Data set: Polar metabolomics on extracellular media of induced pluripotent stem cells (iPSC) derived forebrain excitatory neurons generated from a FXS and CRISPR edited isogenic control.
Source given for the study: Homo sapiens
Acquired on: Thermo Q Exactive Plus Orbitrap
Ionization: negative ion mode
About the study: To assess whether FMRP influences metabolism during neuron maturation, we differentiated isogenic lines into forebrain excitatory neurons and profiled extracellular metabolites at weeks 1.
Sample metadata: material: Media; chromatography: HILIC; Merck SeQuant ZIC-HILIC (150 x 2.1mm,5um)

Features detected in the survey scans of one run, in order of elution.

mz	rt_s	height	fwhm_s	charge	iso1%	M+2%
108.041	530	1.0e5	16	-	-	-
247.025	530	8.7e4	13	-	-	-
106.068	530	7.8e4	12	-	-	-
75.027	530	6.6e4	16	-	-	-
358.085	530	6.2e4	9	-	-	-
317.020	530	5.3e4	16	-	-	-
233.036	530	4.6e4	9	-	-	-
374.049	530	4.5e4	12	-	-	-
350.017	530	4.5e4	14	-	-	-
408.112	530	3.6e4	12	-	-	-
315.123	530	3.4e4	14	-	-	-
358.072	531	3.9e4	12	1	12	-
356.099	532	1.6e5	12	1	21	-
154.068	532	8.8e4	10	-	-	-
253.029	532	4.6e4	17	-	-	-
134.046	533	3.3e5	68	-	-	-
104.038	533	1.1e5	7	-	-	-
105.031	533	6.2e4	13	-	-	-
174.040	533	5.5e4	16	-	-	-
205.092	533	3.3e4	7	-	-	-
278.001	535	1.7e5	17	-	-	-
136.042	535	1.6e5	6	-	-	-
166.009	535	4.3e4	19	-	-	-
79.029	535	3.9e4	9	-	-	-
141.066	535	3.9e4	12	-	-	-
108.032	535	3.8e4	6	-	-	-
172.070	535	3.3e4	7	-	-	-
190.061	535	3.2e4	7	-	-	-
174.088	536	1.3e5	13	-	-	-
163.039	536	4.1e4	13	-	-	-
180.066	536	3.7e4	19	-	-	-
140.071	536	3.5e4	38	-	-	-
147.029	538	1.8e5	14	-	-	-
245.075	538	8.4e4	26	1	8	5
146.965	538	4.8e4	26	-	-	-
130.081	538	4.8e4	16	-	-	-
199.985	538	4.3e4	23	-	-	-
210.061	538	4.2e4	49	-	-	-
78.966	538	4.2e4	31	-	-	-
184.007	538	3.9e4	7	-	-	-
162.040	538	3.6e4	10	-	-	-
151.076	538	3.5e4	26	-	-	-
131.081	539	1.9e5	13	-	-	-
118.003	539	3.2e4	9	-	-	-
91.049	540	6.5e4	10	-	-	-
369.103	542	4.2e4	39	-	-	-
154.011	542	4.0e4	10	-	-	-
90.970	545	2.8e5	61	-	-	-
96.976	546	9.5e4	149	-	-	-
211.097	546	4.2e4	36	-	-	-
282.009	546	3.5e4	23	-	-	-
222.915	546	3.4e4	23	-	-	-
148.961	546	3.3e4	22	-	-	-
180.957	548	4.4e4	22	-	-	-
210.019	548	4.4e4	28	-	-	-
234.035	548	3.7e4	23	-	-	-
162.959	549	9.1e4	26	-	-	-
156.942	549	7.7e4	26	-	-	-
194.905	549	7.2e4	35	-	-	-
228.932	549	3.5e4	24	-	-	-
117.020	551	1.0e5	10	-	-	-
223.073	551	7.7e4	3	-	-	-
170.046	551	7.7e4	16	-	-	-
118.004	551	7.3e4	10	-	-	-
143.035	551	7.0e4	9	-	-	-
267.100	551	7.0e4	4	-	-	-
215.093	551	6.4e4	10	-	-	-
212.057	551	5.9e4	15	-	-	-
132.039	551	5.6e4	10	-	-	-
269.116	551	5.5e4	3	-	-	-
144.019	551	5.3e4	13	-	-	-
190.062	551	5.1e4	9	-	-	-
227.068	551	5.0e4	4	-	-	-
187.073	551	4.8e4	10	-	-	-
215.057	551	4.5e4	6	-	-	-
181.051	551	4.5e4	9	-	-	-
227.093	551	4.1e4	4	-	-	-
95.060	551	4.1e4	7	-	-	-
220.083	551	4.0e4	13	-	-	-
219.088	551	3.9e4	13	-	-	-
149.054	551	3.9e4	6	-	-	-
122.071	551	3.8e4	10	-	-	-
122.966	551	3.7e4	22	-	-	-
115.014	551	3.5e4	9	-	-	-
174.041	551	3.5e4	10	-	-	-
224.057	551	3.5e4	4	-	-	-
238.085	551	3.4e4	7	-	-	-
218.104	551	3.4e4	13	-	-	-
241.121	551	3.3e4	4	-	-	-
141.030	551	3.3e4	6	-	-	-
126.030	551	3.3e4	9	-	-	-
154.946	552	1.3e5	26	-	-	-
316.065	552	7.8e4	13	-	-	-
130.081	552	4.5e4	12	-	-	-
146.027	552	4.3e4	23	-	-	-
115.050	552	3.7e4	12	-	-	-
76.003	552	3.7e4	12	-	-	-
250.012	552	3.6e4	20	-	-	-
276.073	552	3.4e4	13	-	-	-
90.970	553	2.9e5	35	-	-	-
211.999	555	5.5e4	15	-	-	-
77.968	555	3.9e4	38	-	-	-
130.082	555	3.6e4	7	-	-	-
216.036	556	7.0e4	26	-	-	-
90.932	556	4.6e4	35	-	-	-
173.957	556	3.8e4	26	-	-	-
117.018	558	1.3e5	16	-	-	-
240.871	558	3.8e4	24	-	-	-
190.017	561	2.9e5	28	-	-	-
72.992	561	1.3e5	7	-	-	-
401.007	561	4.9e4	15	-	-	-
202.945	561	4.7e4	17	-	-	-
264.946	561	3.3e4	16	-	-	-
170.081	561	3.3e4	35	-	-	-
158.046	562	2.1e5	16	-	-	-
216.099	562	1.3e5	12	-	-	-
147.030	562	1.2e5	12	-	-	-
94.003	562	1.2e5	17	-	-	-
199.062	562	1.2e5	15	-	-	-
278.013	562	1.0e5	9	-	-	-
241.084	562	9.5e4	4	-	-	-
203.057	562	8.4e4	12	-	-	-
172.051	562	8.0e4	10	-	-	-
137.046	562	6.9e4	10	-	-	-
197.057	562	6.8e4	7	-	-	-
190.062	562	6.8e4	10	-	-	-
158.054	562	6.5e4	15	-	-	-
140.045	562	6.5e4	20	-	-	-
244.084	562	6.3e4	4	-	-	-
197.083	562	5.8e4	28	-	-	-
149.035	562	5.6e4	28	-	-	-
227.068	562	5.5e4	4	-	-	-
220.083	562	4.9e4	4	-	-	-
218.068	562	4.9e4	23	-	-	-
189.041	562	4.6e4	10	-	-	-
266.116	562	4.6e4	4	-	-	-
182.056	562	4.4e4	23	-	-	-
215.057	562	4.3e4	6	-	-	-
115.014	562	4.3e4	6	-	-	-
238.084	562	4.1e4	4	-	-	-
192.077	562	3.9e4	7	-	-	-
231.100	562	3.9e4	4	-	-	-
135.038	562	3.8e4	10	-	-	-
92.032	562	3.6e4	6	-	-	-
235.074	562	3.5e4	4	-	-	-
226.084	562	3.3e4	4	-	-	-
153.066	562	3.2e4	6	-	-	-
414.113	564	1.6e5	12	1	19	-
195.561	564	1.6e5	12	-	-	-
406.903	564	4.1e4	17	1	19	11
215.067	565	8.5e4	20	-	-	-
370.087	565	7.6e4	12	1	20	-
94.037	565	4.0e4	48	-	-	-
406.043	565	3.3e4	10	1	16	-
535.152	565	3.3e4	13	1	20	-
72.992	567	2.9e5	6	-	-	-
119.024	567	2.3e5	17	-	-	-
117.019	567	1.8e5	10	-	-	-
71.012	567	1.6e5	9	-	-	-
160.062	567	1.3e5	20	-	-	-
200.093	567	1.3e5	67	-	-	-
159.030	567	1.0e5	16	-	-	-
135.030	567	1.0e5	9	-	-	-
158.035	567	1.0e5	16	-	-	-
143.035	567	1.0e5	4	-	-	-
104.024	567	9.5e4	16	-	-	-
135.019	567	9.5e4	10	-	-	-
205.073	567	9.0e4	15	-	-	-
188.093	567	8.7e4	10	-	-	-
148.062	567	8.0e4	51	-	-	-
240.089	567	7.5e4	4	-	-	-
162.030	567	7.4e4	12	-	-	-
170.046	567	7.2e4	17	-	-	-
201.089	567	6.9e4	10	-	-	-
115.029	567	6.9e4	4	-	-	-
149.054	567	6.5e4	16	-	-	-
79.029	567	6.1e4	15	-	-	-
172.070	567	5.7e4	12	-	-	-
218.104	567	5.5e4	15	-	-	-
164.065	567	5.3e4	19	-	-	-
122.071	567	5.3e4	12	-	-	-
94.040	567	5.2e4	10	-	-	-
219.088	567	5.0e4	6	-	-	-
147.055	567	4.9e4	6	-	-	-
186.067	567	4.8e4	9	-	-	-
187.081	567	4.4e4	9	-	-	-
222.078	567	4.2e4	12	-	-	-
271.095	567	4.0e4	4	-	-	-
231.100	567	3.9e4	4	-	-	-
249.089	567	3.9e4	10	-	-	-
141.030	567	3.9e4	6	-	-	-
226.109	567	3.8e4	12	-	-	-
126.030	567	3.7e4	9	-	-	-
187.098	567	3.6e4	29	-	-	-
137.071	567	3.5e4	10	-	-	-
408.076	567	3.4e4	13	-	-	-
258.100	567	3.4e4	9	-	-	-
270.111	567	3.3e4	9	-	-	-
171.077	567	3.3e4	7	-	-	-
231.088	567	3.2e4	13	-	-	-
193.022	568	7.0e4	10	-	-	-
630.139	568	5.1e4	10	1	19	-
384.061	568	4.8e4	9	-	-	-
608.158	568	4.5e4	9	1	25	-
247.031	569	7.3e4	13	-	-	-
193.059	569	3.6e4	9	-	-	-
256.031	569	3.3e4	8	-	-	-
297.009	570	1.8e5	33	1	4	-
374.987	570	7.0e4	33	1	12	-
134.046	571	3.1e5	14	-	-	-
71.012	571	3.0e5	4	-	-	-
239.016	571	2.0e5	13	-	-	-
115.014	571	4.3e4	7	-	-	-
163.039	571	4.0e4	10	-	-	-
455.042	571	3.3e4	12	1	13	-
74.023	572	3.1e5	72	-	-	-
75.007	572	2.5e5	6	-	-	-
73.028	572	1.9e5	12	-	-	-
468.129	572	5.5e4	4	-	-	-
185.154	572	4.5e4	65	-	-	-
193.043	574	2.7e5	9	-	-	-
193.022	574	1.5e5	9	-	-	-
193.072	574	6.6e4	13	-	-	-
76.003	575	6.0e4	16	-	-	-
523.176	575	5.3e4	13	-	-	-
307.151	577	3.2e5	13	1	12	-
619.068	577	2.7e5	21	-	-	-
132.037	577	1.7e5	20	-	-	-
841.111	577	1.4e5	23	-	-	-
605.090	577	9.9e4	21	-	-	-
211.046	577	4.9e4	19	-	-	-
411.036	577	4.0e4	23	-	-	-
73.028	578	2.5e5	6	-	-	-
193.120	578	1.3e5	20	-	-	-
193.063	578	9.1e4	22	-	-	-
83.013	578	9.0e4	25	-	-	-
212.949	578	6.9e4	23	-	-	-
188.094	578	6.4e4	36	-	-	-
104.006	578	4.1e4	7	-	-	-
187.108	578	3.9e4	9	-	-	-
256.120	578	3.4e4	4	-	-	-
97.162	578	3.3e4	7	-	-	-
604.093	580	2.1e5	22	-	-	-
835.095	580	1.2e5	20	-	-	-
292.961	580	1.2e5	23	-	-	-
425.035	580	5.9e4	26	-	-	-
90.932	580	3.9e4	12	-	-	-
620.072	580	5.5e4	20	1	28	-
637.041	580	5.2e4	23	-	-	-
430.037	580	4.7e4	17	-	-	-
115.003	581	2.1e5	32	-	-	-
411.024	581	1.5e5	16	-	-	-
135.944	581	5.8e4	123	-	-	-
136.039	581	4.6e4	16	-	-	-
514.958	581	3.4e4	19	-	-	-
194.996	581	3.3e4	10	-	-	-
413.075	581	4.0e4	19	-	-	-
75.007	582	3.2e5	32	-	-	-
95.013	582	2.8e5	23	-	-	-
429.034	582	2.4e5	18	-	-	-
496.112	582	1.8e5	11	1	21	6
129.018	582	1.6e5	27	-	-	-
191.019	582	9.6e4	26	-	-	-
488.126	582	8.7e4	11	1	18	-
819.116	582	7.8e4	17	-	-	-
316.065	582	7.2e4	10	1	11	-
102.027	582	6.3e4	26	-	-	-
76.003	582	5.8e4	25	-	-	-
134.017	582	5.3e4	28	-	-	-
507.011	582	4.4e4	16	1	20	-
349.039	582	3.3e4	34	-	-	-
232.083	583	1.6e5	12	1	11	-
192.948	584	1.4e5	22	-	-	-
96.008	584	1.2e5	49	-	-	-
193.017	584	9.9e4	7	-	-	-
330.095	584	9.7e4	12	-	-	-
110.043	584	7.8e4	20	-	-	-
450.994	584	7.4e4	22	-	-	-
176.082	584	7.1e4	29	-	-	-
149.035	584	7.0e4	4	-	-	-
162.030	584	6.6e4	28	-	-	-
98.035	584	6.2e4	26	-	-	-
94.040	584	6.1e4	26	-	-	-
206.067	584	5.7e4	16	-	-	-
404.123	584	5.0e4	25	-	-	-
79.029	584	4.8e4	20	-	-	-
510.110	584	4.6e4	13	-	-	-
495.116	584	4.4e4	12	-	-	-
115.028	584	4.3e4	10	-	-	-
220.083	584	3.7e4	12	-	-	-
112.050	584	3.7e4	6	-	-	-
519.227	584	3.2e4	22	-	-	-
388.082	585	2.3e5	20	1	27	-
134.071	585	1.2e5	48	-	-	-
174.078	585	1.1e5	25	-	-	-
146.054	585	1.1e5	23	-	-	-
119.034	585	7.3e4	29	-	-	-
170.046	585	7.0e4	29	-	-	-
139.006	585	5.4e4	19	-	-	-
126.019	585	5.3e4	6	-	-	-
189.041	585	5.1e4	25	-	-	-
115.014	585	5.0e4	15	-	-	-
532.090	585	4.3e4	14	-	-	-
91.039	585	3.4e4	6	-	-	-
122.054	585	3.2e4	6	-	-	-
638.040	586	4.1e4	23	-	-	-
99.008	587	1.7e5	27	-	-	-
199.073	587	1.0e5	17	-	-	-
265.148	587	4.5e4	23	-	-	-
94.037	587	3.9e4	100	-	-	-
187.062	588	2.6e5	54	-	-	-
182.996	588	2.5e5	13	-	-	-
117.020	588	1.7e5	14	-	-	-
228.089	588	1.6e5	8	-	-	-
135.055	588	1.6e5	51	-	-	-
94.029	588	1.5e5	42	-	-	-
135.030	588	1.5e5	23	-	-	-
120.019	588	1.4e5	43	-	-	-
94.003	588	1.3e5	28	-	-	-
162.078	588	1.3e5	23	-	-	-
193.059	588	1.1e5	12	-	-	-
96.055	588	1.0e5	32	-	-	-
193.006	588	9.6e4	12	-	-	-
230.105	588	9.6e4	6	-	-	-
243.100	588	8.6e4	14	-	-	-
145.013	588	8.3e4	29	-	-	-
140.046	588	8.3e4	20	-	-	-
215.017	588	8.0e4	41	-	-	-
242.105	588	7.8e4	10	-	-	-
172.051	588	7.7e4	36	-	-	-
218.068	588	7.6e4	16	-	-	-
172.070	588	7.1e4	16	-	-	-
230.068	588	6.8e4	3	-	-	-
137.046	588	6.5e4	23	-	-	-
147.055	588	6.5e4	26	-	-	-
252.100	588	6.0e4	7	-	-	-
149.054	588	5.9e4	25	-	-	-
244.084	588	5.8e4	9	-	-	-
123.030	588	5.8e4	17	-	-	-
115.050	588	5.0e4	59	-	-	-
207.089	588	5.0e4	13	-	-	-
185.154	588	4.5e4	6	-	-	-
391.050	588	4.5e4	23	-	-	-
131.043	588	4.4e4	10	-	-	-
240.100	588	4.3e4	7	-	-	-
167.057	588	4.2e4	12	-	-	-
127.003	588	4.0e4	12	-	-	-
229.073	588	3.9e4	12	-	-	-
842.113	588	3.8e4	14	-	-	-
238.085	588	3.5e4	13	-	-	-
221.104	588	3.5e4	4	-	-	-
241.121	588	3.3e4	7	-	-	-
93.008	590	2.9e5	25	-	-	-
184.062	590	2.0e5	54	-	-	-
133.040	590	1.9e5	13	-	-	-
174.067	590	1.4e5	22	-	-	-
147.030	590	1.3e5	12	-	-	-
155.035	590	1.1e5	26	-	-	-
169.051	590	1.1e5	23	-	-	-
193.072	590	9.6e4	17	-	-	-
111.008	590	8.4e4	20	-	-	-
185.046	590	8.0e4	20	-	-	-
203.057	590	7.8e4	25	-	-	-
182.046	590	7.7e4	43	-	-	-
176.057	590	6.8e4	19	-	-	-
190.062	590	6.7e4	12	-	-	-
117.045	590	6.7e4	19	-	-	-
180.077	590	6.5e4	20	-	-	-
212.057	590	5.7e4	29	-	-	-
149.035	590	5.6e4	22	-	-	-
296.013	590	4.9e4	33	-	-	-
144.019	590	4.9e4	22	-	-	-
164.065	590	4.9e4	19	-	-	-
140.034	590	4.6e4	29	-	-	-
95.060	590	4.1e4	22	-	-	-
280.068	591	2.5e5	10	1	9	-
117.020	591	1.6e5	19	-	-	-
89.013	591	1.3e5	13	-	-	-
142.040	591	1.1e5	25	-	-	-
138.030	591	1.1e5	28	-	-	-
176.046	591	9.2e4	19	-	-	-
226.073	591	9.2e4	12	-	-	-
229.084	591	7.2e4	17	-	-	-
193.011	591	6.8e4	10	-	-	-
267.100	591	6.2e4	12	-	-	-
201.089	591	6.0e4	9	-	-	-
215.093	591	5.7e4	22	-	-	-
153.030	591	5.0e4	35	-	-	-
249.090	591	4.8e4	6	-	-	-
257.116	591	4.8e4	13	-	-	-
227.105	591	4.7e4	13	-	-	-
165.041	591	4.6e4	25	-	-	-
258.100	591	4.5e4	7	-	-	-
278.116	591	4.3e4	7	-	-	-
246.100	591	4.3e4	12	-	-	-
227.068	591	4.2e4	9	-	-	-
222.078	591	4.1e4	16	-	-	-
197.058	591	4.1e4	6	-	-	-
296.127	591	4.0e4	6	-	-	-
181.051	591	3.8e4	13	-	-	-
